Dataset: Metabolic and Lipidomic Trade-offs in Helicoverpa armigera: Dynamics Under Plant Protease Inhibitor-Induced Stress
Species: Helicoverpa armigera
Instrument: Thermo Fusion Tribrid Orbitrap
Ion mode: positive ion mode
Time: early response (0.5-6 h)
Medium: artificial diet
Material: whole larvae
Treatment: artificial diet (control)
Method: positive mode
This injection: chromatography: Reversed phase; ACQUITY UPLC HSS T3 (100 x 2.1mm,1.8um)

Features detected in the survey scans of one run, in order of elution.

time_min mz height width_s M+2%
4.67 293.248 9.7e5 14 2
4.67 333.240 9.3e5 24 2
4.67 287.222 1.5e5 199 -
4.67 701.461 1.5e5 34 -
4.67 427.303 1.5e5 13 -
4.67 261.221 1.5e5 13 -
4.67 349.214 1.4e5 16 -
4.67 356.316 1.2e5 16 -
4.67 846.550 1.1e5 56 -
4.67 425.299 1.0e5 13 -
4.67 481.366 9.7e4 11 -
4.67 575.260 5.7e4 31 -
4.67 350.327 5.7e4 23 -
4.67 986.600 5.6e4 9 -
4.67 312.363 4.2e4 16 -
4.70 991.556 3.5e5 13 22
4.70 328.285 1.9e5 14 -
4.70 328.357 1.3e5 14 -
4.70 1007.530 3.8e4 11 -
4.73 300.290 3.9e5 14 -
4.73 322.272 6.7e4 9 -
4.73 806.555 4.4e4 7 -
4.76 655.421 8.6e4 13 -
4.76 677.403 7.5e4 11 -
4.79 332.280 7.6e5 14 -
4.79 360.311 7.2e5 14 -
4.79 821.518 1.9e5 11 20
4.79 346.295 1.5e5 14 -
4.79 355.368 8.8e4 18 -
4.79 370.404 6.9e4 18 -
4.79 594.364 6.2e4 11 -
4.79 527.380 4.1e4 40 -
4.82 353.209 8.9e5 11 8
4.82 301.237 7.0e5 14 -
4.82 241.180 3.5e5 14 -
4.82 651.481 3.3e5 11 11
4.82 359.291 2.1e5 11 -
4.82 315.242 9.0e4 16 -
4.82 315.263 8.9e4 18 -
4.82 337.223 6.3e4 9 -
4.85 848.631 4.0e4 40 -
4.88 973.534 3.1e5 9 -
4.88 430.389 5.8e4 13 -
4.91 681.343 3.8e5 9 9
4.91 1163.702 8.7e4 11 35
4.91 1143.571 4.4e4 7 -
4.94 682.364 4.9e5 11 8
4.94 702.495 3.8e5 11 -
4.94 968.579 2.1e5 9 14
4.94 675.262 1.6e5 13 -
4.94 699.445 1.1e5 60 -
4.94 668.348 9.4e4 11 -
4.94 796.550 4.4e4 20 -
4.97 812.545 1.0e6 24 -
4.97 747.406 8.7e5 11 10
4.97 701.474 5.5e5 13 17
4.97 830.555 4.2e5 34 -
4.97 727.275 3.5e5 11 -
4.97 836.543 3.5e5 16 -
4.97 657.437 3.4e5 15 10
4.97 834.527 2.7e5 20 -
4.97 698.521 1.6e5 16 -
4.97 694.490 1.6e5 24 -
4.97 852.537 1.3e5 18 -
4.97 545.311 7.6e4 13 -
4.97 850.521 6.0e4 20 -
4.97 697.509 5.6e4 16 -
4.97 627.424 5.4e4 18 -
4.97 427.389 5.4e4 15 -
4.97 763.380 5.0e4 11 -
4.97 700.315 4.1e4 11 -
4.97 815.394 3.8e4 16 -
5.00 814.560 9.3e5 18 -
5.00 504.324 4.6e5 18 -
5.00 656.474 2.6e5 20 -
5.00 575.260 1.1e5 16 -
5.00 770.498 9.4e4 15 -
5.00 760.579 9.1e4 113 -
5.00 1083.734 8.4e4 11 -
5.00 670.490 6.1e4 18 -
5.00 794.534 5.8e4 36 -
5.00 317.206 5.2e4 15 -
5.00 560.872 5.1e4 64 -
5.00 768.482 4.8e4 22 -
5.00 772.514 4.3e4 16 -
5.00 601.472 4.0e4 91 -
5.00 608.461 3.8e4 15 -
5.03 387.311 1.0e6 15 3
5.03 422.348 5.6e5 13 -
5.03 443.277 4.1e5 15 -
5.03 405.321 3.2e5 13 -
5.03 495.291 2.7e5 11 -
5.03 828.539 2.4e5 20 -
5.03 413.337 1.7e5 15 -
5.03 642.495 1.3e5 16 -
5.03 647.451 1.3e5 16 -
5.03 424.897 1.0e5 114 -
5.03 450.356 9.7e4 15 -
5.03 622.468 8.0e4 27 -
5.03 435.319 7.2e4 11 -
